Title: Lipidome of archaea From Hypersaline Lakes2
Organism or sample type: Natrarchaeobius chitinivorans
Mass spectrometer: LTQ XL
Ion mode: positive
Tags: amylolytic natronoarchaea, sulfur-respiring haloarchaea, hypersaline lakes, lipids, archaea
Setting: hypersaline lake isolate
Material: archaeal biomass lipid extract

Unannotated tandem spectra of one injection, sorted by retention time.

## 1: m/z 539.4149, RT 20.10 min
strong (>30%): 133.060 177.208 227.202 257.311 301.269 371.251 451.462
medium (5-30%): 221.231 258.299 265.174 281.353 283.234 309.248 327.302 345.192 353.364 372.383 433.248 452.410 495.397 496.343 521.366

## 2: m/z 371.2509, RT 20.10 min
strong (>30%): 89.090 133.151 177.087 221.105 283.293
medium (5-30%): 178.228 222.119 327.311 353.211
weak (<5%): 131.170 175.093 239.122 266.249 328.205

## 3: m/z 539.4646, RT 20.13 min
strong (>30%): 177.174 257.228 301.274 371.316 451.402
medium (5-30%): 117.155 161.163 213.200 221.184 258.308 265.189 283.177 302.244 309.206 327.358 353.324 372.295 433.285 452.502 495.468 496.536 521.335

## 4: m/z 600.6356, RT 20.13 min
strong (>30%): 415.375
medium (5-30%): 416.447 583.369 584.411
weak (<5%): 327.269

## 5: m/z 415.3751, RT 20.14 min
strong (>30%): 89.084 133.086 177.125 221.193 327.223 371.367
medium (5-30%): 134.046 265.236 283.293 309.264 328.191 353.262 372.300 397.323
weak (<5%): 175.124 222.269 239.205 267.136 310.371 398.336

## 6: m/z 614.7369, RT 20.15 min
strong (>30%): 415.338 597.515
medium (5-30%): 416.374 595.430 598.589
weak (<5%): 221.237 265.224 309.312 577.531 579.688 599.609

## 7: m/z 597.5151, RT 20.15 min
strong (>30%): 415.300
medium (5-30%): 133.112 177.199 221.107 265.265 309.277 315.325 327.275 371.376 416.379 509.448 577.569
weak (<5%): 183.126 283.328 353.289 397.450 553.436

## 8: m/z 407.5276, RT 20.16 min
strong (>30%): 360.412
weak (<5%): 362.423

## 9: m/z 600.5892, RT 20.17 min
strong (>30%): 415.303
medium (5-30%): 416.278 583.321 584.392
weak (<5%): 177.099

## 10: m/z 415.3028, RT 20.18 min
strong (>30%): 133.108 177.165 221.271 327.340 371.257
medium (5-30%): 89.070 134.160 175.182 239.183 265.196 283.321 309.268 328.346 353.276 397.238
weak (<5%): 131.118 178.157 219.154 266.233 310.378 372.336 398.353

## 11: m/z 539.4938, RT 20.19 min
strong (>30%): 257.214 301.205 371.358 451.436
medium (5-30%): 117.108 161.144 213.189 221.176 258.311 283.269 302.189 309.199 327.255 353.208 372.397 407.447 452.521 495.372 496.525
weak (<5%): 345.218 389.348 521.344

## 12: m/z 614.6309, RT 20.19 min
strong (>30%): 415.327 597.477 598.506
medium (5-30%): 416.347
weak (<5%): 221.229 265.229 309.193 579.700 595.492
